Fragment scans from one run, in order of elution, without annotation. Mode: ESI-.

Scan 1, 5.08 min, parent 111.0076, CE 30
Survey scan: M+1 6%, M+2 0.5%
55.0176,244
71.0126,12
77.0264,10
83.0126,999
111.0077,204

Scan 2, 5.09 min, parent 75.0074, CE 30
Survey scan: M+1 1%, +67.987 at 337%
56.0864,76
75.0074,999

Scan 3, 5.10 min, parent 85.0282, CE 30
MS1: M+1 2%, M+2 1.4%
55.0178,999
57.0334,329
63.5655,155
64.3308,170
85.0284,255

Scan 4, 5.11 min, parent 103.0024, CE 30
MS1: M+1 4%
57.2874,16
59.0125,999
60.3952,16
65.5604,15
76.0226,16
103.0026,32

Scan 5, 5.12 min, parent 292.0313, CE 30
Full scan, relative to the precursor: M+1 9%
56.5672,20
72.9918,999
100.0028,697
115.5420,21
188.3350,24

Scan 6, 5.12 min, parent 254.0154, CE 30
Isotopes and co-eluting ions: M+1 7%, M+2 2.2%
61.9870,999

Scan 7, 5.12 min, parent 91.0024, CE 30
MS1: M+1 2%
76.6071,999

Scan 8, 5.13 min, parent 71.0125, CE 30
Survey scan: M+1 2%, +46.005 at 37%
53.0020,105
68.9969,35
71.0125,999

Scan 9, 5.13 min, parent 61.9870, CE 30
61.9870,999

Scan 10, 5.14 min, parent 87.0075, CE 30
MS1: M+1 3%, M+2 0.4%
51.4078,33
56.4841,29
59.0123,51
87.0075,999

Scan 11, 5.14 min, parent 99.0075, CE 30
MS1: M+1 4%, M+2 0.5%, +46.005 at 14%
53.0019,20
68.9970,11
71.0126,999
99.0077,91

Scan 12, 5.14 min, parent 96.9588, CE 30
79.9562,51
96.9589,999

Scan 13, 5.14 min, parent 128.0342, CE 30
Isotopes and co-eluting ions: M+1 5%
82.0285,15
128.0342,999

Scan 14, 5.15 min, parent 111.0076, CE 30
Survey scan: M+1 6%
55.0176,229
83.0126,999
111.0077,211

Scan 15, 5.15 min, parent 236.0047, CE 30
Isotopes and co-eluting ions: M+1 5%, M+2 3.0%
61.9870,999
142.9977,98
173.0084,11

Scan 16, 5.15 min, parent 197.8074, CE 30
160.8413,379
162.8383,999
197.8074,974

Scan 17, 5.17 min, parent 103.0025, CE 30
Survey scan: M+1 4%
59.0125,999
59.6403,12
60.2615,12
77.8272,10
80.6643,11
96.9489,13
103.0026,58

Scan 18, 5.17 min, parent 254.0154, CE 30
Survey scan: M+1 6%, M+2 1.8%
61.9870,999
214.4289,13

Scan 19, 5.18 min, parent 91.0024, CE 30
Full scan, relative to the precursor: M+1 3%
51.5180,999

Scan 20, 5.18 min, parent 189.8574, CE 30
61.9870,153
117.9141,12
143.8642,999
161.8749,516
189.8575,167

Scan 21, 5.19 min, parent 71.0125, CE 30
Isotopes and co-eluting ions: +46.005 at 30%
53.0019,123
68.9968,43
71.0125,999

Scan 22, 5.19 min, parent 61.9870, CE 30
61.9870,999

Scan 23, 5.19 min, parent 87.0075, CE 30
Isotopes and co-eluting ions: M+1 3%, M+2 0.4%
52.2510,32
58.3134,36
59.0125,42
87.0074,999

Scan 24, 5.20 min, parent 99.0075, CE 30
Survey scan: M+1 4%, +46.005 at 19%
53.0020,18
71.0125,999
99.0077,90

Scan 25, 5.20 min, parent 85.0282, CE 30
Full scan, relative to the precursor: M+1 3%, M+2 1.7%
55.0176,999
57.0332,575
76.8877,498
85.0284,638

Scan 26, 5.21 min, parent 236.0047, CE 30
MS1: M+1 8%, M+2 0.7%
61.9870,999
142.9977,98
173.0087,14

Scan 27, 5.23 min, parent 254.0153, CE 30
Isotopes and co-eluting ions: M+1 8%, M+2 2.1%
61.9870,999

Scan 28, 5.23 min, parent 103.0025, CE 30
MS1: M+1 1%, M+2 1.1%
59.0125,999
74.5260,17
79.3866,14
90.4840,16
90.5130,14
103.0026,37

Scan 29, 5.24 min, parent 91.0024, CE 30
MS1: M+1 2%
54.7877,767
55.1460,999
65.0062,777

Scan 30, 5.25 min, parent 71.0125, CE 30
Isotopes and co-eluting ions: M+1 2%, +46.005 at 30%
53.0020,101
68.9969,34
71.0126,999

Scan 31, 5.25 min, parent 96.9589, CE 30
79.9561,63
96.9589,999

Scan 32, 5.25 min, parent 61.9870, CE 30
61.9870,999

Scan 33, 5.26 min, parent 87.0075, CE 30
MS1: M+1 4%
61.5515,53
87.0076,999

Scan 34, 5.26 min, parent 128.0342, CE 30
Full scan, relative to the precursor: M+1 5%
82.0288,16
128.0342,999

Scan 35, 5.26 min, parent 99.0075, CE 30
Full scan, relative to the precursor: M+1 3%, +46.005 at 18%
53.0021,43
68.9970,12
71.0125,999
99.0077,94

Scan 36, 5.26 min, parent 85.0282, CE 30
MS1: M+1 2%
55.0177,999
57.0333,496
68.9705,397

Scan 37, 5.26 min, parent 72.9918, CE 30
50.7058,46
58.7528,42
61.5723,41
62.1528,46
72.9918,999

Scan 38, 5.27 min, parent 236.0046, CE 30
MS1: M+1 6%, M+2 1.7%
61.9870,999
142.9977,93
173.0085,13

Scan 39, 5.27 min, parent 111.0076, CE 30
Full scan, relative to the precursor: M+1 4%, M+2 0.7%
55.0176,249
58.8872,16
83.0126,999
111.0077,180

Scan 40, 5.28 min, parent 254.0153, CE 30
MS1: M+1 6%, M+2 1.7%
61.9870,999
142.9975,11
215.2211,13

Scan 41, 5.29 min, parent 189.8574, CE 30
61.9870,164
143.8641,999
161.8748,461
189.8575,154

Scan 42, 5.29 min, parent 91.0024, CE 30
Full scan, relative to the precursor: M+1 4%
50.2292,999
69.5268,793
79.3153,861

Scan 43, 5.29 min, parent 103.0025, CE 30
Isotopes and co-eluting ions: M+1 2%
53.9377,18
59.0125,999
65.3032,20
66.1081,20
103.0029,36

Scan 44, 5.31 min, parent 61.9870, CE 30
61.9870,999

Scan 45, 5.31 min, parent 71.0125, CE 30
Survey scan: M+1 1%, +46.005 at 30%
53.0019,111
53.0234,6
68.9969,47
71.0125,999

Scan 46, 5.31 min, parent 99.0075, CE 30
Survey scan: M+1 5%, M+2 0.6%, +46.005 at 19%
53.0020,44
68.9972,11
71.0125,999
99.0074,96

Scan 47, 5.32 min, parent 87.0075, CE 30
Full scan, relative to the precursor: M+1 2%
54.0540,55
56.9447,53
57.0524,55
87.0076,999

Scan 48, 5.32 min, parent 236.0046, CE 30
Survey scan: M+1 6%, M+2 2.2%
61.9870,999
142.9976,90
173.0086,11
175.9986,14

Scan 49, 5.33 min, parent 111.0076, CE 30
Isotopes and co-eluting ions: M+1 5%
55.0176,224
62.9347,13
76.0179,13
83.0126,999
111.0079,183

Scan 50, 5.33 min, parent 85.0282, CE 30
55.0176,999
57.0332,530
65.0332,298
85.0278,321

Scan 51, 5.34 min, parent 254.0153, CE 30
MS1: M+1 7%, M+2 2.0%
61.9870,999

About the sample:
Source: Arabidopsis thaliana
MS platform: Thermo Q Exactive HF hybrid Orbitrap
Run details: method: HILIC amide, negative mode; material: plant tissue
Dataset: Arabidopsis Nit1 knockout metabolomics
